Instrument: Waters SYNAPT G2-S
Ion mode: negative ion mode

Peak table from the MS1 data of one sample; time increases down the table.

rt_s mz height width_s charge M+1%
134 345.118 1.4e3 11 - -
134 272.149 1.2e3 7 - -
134 267.134 1.2e3 5 - -
134 123.008 7.2e2 7 - -
134 262.074 6.5e2 13 - -
134 304.085 5.4e2 13 - -
135 234.080 2.7e3 4 - -
135 390.185 2.6e3 5 - -
135 261.124 2.1e3 5 - -
135 377.145 1.9e3 11 - -
135 403.161 1.6e3 6 - -
135 279.000 1.4e3 5 - -
135 287.150 1.2e3 14 - -
135 306.138 1.1e3 5 - -
135 162.056 1.0e3 8 - -
135 633.159 8.8e2 9 - -
135 426.977 6.9e2 5 - -
135 229.120 6.4e2 10 - -
135 274.986 4.9e2 8 - -
135 382.016 4.3e2 28 - -
135 201.077 4.1e2 22 - -
136 239.997 2.2e3 8 - -
136 376.142 1.1e3 3 - -
136 252.979 8.1e2 13 - -
136 322.134 7.0e2 4 - -
136 242.103 5.9e2 6 - -
137 335.132 3.8e3 4 - -
137 160.040 3.1e3 5 - -
137 365.018 3.0e3 47 - -
137 132.045 2.7e3 5 - -
137 247.028 1.8e3 4 - -
137 348.110 8.8e2 4 - -
137 379.160 8.7e2 35 - -
137 513.070 8.1e2 11 - -
137 349.146 6.5e2 6 - -
137 279.101 5.9e2 10 - -
137 334.133 5.9e2 12 - -
137 326.171 5.8e2 8 - -
137 373.149 5.2e2 15 - -
137 271.060 4.4e2 7 - -
137 256.976 4.1e2 6 - -
138 423.144 3.3e3 4 - -
138 321.155 3.2e3 7 - -
138 228.124 1.8e3 11 - -
138 301.038 1.4e3 5 - -
138 639.230 1.4e3 3 - -
138 383.042 9.2e2 3 - -
138 447.024 7.7e2 18 - -
138 289.037 7.3e2 11 - -
138 260.113 4.6e2 11 - -
138 369.028 4.3e2 9 - -
139 650.212 3.3e3 3 - -
139 417.176 2.8e3 24 1 20
139 248.096 2.1e3 5 - -
139 378.159 1.9e3 8 - -
139 355.138 1.4e3 4 - -
139 318.101 1.3e3 4 - -
139 661.087 1.2e3 4 - -
139 344.182 9.2e2 8 - -
139 329.088 8.7e2 6 - -
139 420.181 8.2e2 14 - -
139 237.091 7.4e2 3 - -
139 595.166 6.4e2 8 - -
139 241.000 3.9e2 10 - -
139 723.181 2.7e2 5 - -
140 268.037 3.6e3 3 - -
140 498.998 1.1e3 9 - -
140 377.181 7.7e2 7 - -
140 304.122 7.6e2 6 - -
140 581.152 6.9e2 7 - -
140 528.985 6.8e2 3 - -
140 137.060 5.3e2 17 - -
141 287.023 3.0e3 4 - -
141 513.014 2.2e3 11 1 34
141 227.129 2.1e3 6 - -
141 297.060 2.1e3 8 - -
141 201.113 1.1e3 4 - -
141 681.132 5.7e2 6 - -
141 622.116 4.1e2 12 - -
142 314.099 3.9e3 5 - -
142 121.065 2.3e3 13 - -
142 153.019 1.9e3 7 - -
142 330.066 1.2e3 8 - -
142 461.072 1.1e3 10 - -
142 257.049 5.2e2 13 - -
142 415.133 5.1e2 6 - -
142 622.110 2.2e2 8 - -
143 290.106 1.9e3 7 - -
143 263.023 1.8e3 6 - -
143 419.192 1.6e3 5 - -
143 285.134 1.4e3 6 - -
143 359.134 1.1e3 10 - -
143 152.035 6.2e2 10 - -
143 351.129 6.1e2 8 - -
143 645.186 5.9e2 4 - -
143 375.166 5.5e2 21 - -
143 261.135 4.6e2 10 - -
143 336.111 3.4e2 9 - -
143 245.439 2.9e2 7 - -
145 639.185 3.8e3 4 - -
145 636.196 2.5e3 6 - -
145 672.195 1.7e3 6 - -
145 272.150 1.2e3 5 - -
145 456.155 1.1e3 7 - -
145 609.146 1.0e3 8 - -
145 228.086 8.3e2 9 - -
145 655.161 5.4e2 7 - -
145 459.022 3.3e2 6 - -
146 628.171 2.0e3 3 - -
146 595.130 1.9e3 4 1 29
146 203.128 1.9e3 5 - -
146 361.113 1.9e3 6 - -
146 281.101 1.5e3 5 - -
146 171.102 1.3e3 6 - -
146 401.147 6.5e2 22 - -
146 465.989 5.6e2 9 - -
146 360.150 3.1e2 5 - -
147 132.045 3.3e3 14 - -
147 236.059 3.0e3 9 - -
147 495.975 2.1e3 9 1 21
147 247.018 1.9e3 10 - -
147 333.155 1.6e3 7 - -
147 364.046 1.0e3 5 - -
147 321.157 9.5e2 9 - -
147 261.043 9.2e2 6 - -
147 463.087 7.3e2 5 - -
147 272.990 6.0e2 16 - -
147 150.055 5.8e2 9 - -
147 324.969 5.3e2 18 - -
147 212.386 4.5e2 8 - -
147 248.018 4.2e2 6 - -
147 259.118 3.4e2 11 - -
148 425.011 1.6e3 11 - -
148 462.968 1.5e3 12 1 23
148 291.959 1.3e3 7 - -
148 431.192 1.2e3 3 - -
148 271.165 9.7e2 3 - -
148 565.120 9.5e2 6 - -
148 389.145 8.9e2 4 - -
148 612.177 7.6e2 10 1 50
148 834.117 4.9e2 11 - -
148 242.012 4.9e2 15 - -
148 674.083 3.4e2 6 - -
148 277.001 3.0e2 7 - -
148 179.883 2.9e2 15 - -
149 170.082 3.8e3 5 - -
149 336.072 2.7e3 4 - -
149 243.124 2.2e3 4 - -
149 213.076 2.2e3 7 - -
149 157.086 2.1e3 4 - -
149 274.003 1.4e3 8 - -
149 458.022 1.3e3 14 - -
149 228.124 1.2e3 4 - -
149 537.196 1.0e3 5 - -
149 429.212 9.5e2 4 - -
149 276.090 9.3e2 5 - -
149 512.087 7.9e2 4 - -
149 366.021 6.4e2 27 - -
149 169.086 6.2e2 10 - -
149 405.076 6.1e2 6 - -
149 211.097 5.8e2 9 - -
149 442.038 5.4e2 5 - -
149 670.188 5.0e2 6 - -
149 484.099 4.6e2 11 - -
149 212.398 4.1e2 13 - -
149 215.997 3.9e2 19 - -
149 408.091 3.1e2 8 - -
149 242.138 2.7e2 7 - -
150 240.123 1.6e3 4 - -
150 259.028 1.1e3 7 - -
150 833.290 7.9e2 3 - -
150 511.055 7.0e2 5 - -
150 212.407 6.3e2 10 - -
150 672.075 3.9e2 7 - -
150 475.049 3.6e2 9 - -
150 331.953 2.6e2 19 - -
151 222.077 3.7e3 4 - -
151 666.090 3.7e3 4 1 40
151 648.149 2.7e3 3 - -
151 290.106 2.6e3 4 - -
151 371.134 1.8e3 6 - -
151 195.102 1.8e3 3 - -
151 456.155 1.4e3 5 1 25
151 699.099 1.2e3 4 - -
151 131.036 8.3e2 4 - -
151 149.024 8.1e2 4 - -
151 682.062 7.8e2 4 - -
151 537.159 7.6e2 3 - -
151 244.119 7.4e2 8 - -
151 605.093 5.7e2 4 - -
151 302.033 4.6e2 18 - -
151 263.005 4.6e2 7 - -
151 133.048 4.2e2 11 - -
151 277.020 4.1e2 6 - -
151 147.045 2.9e2 6 - -
152 483.096 1.9e3 12 - -
152 308.116 1.5e3 8 - -
152 354.158 1.0e3 4 - -
152 127.076 9.9e2 4 - -
152 318.100 8.5e2 7 - -
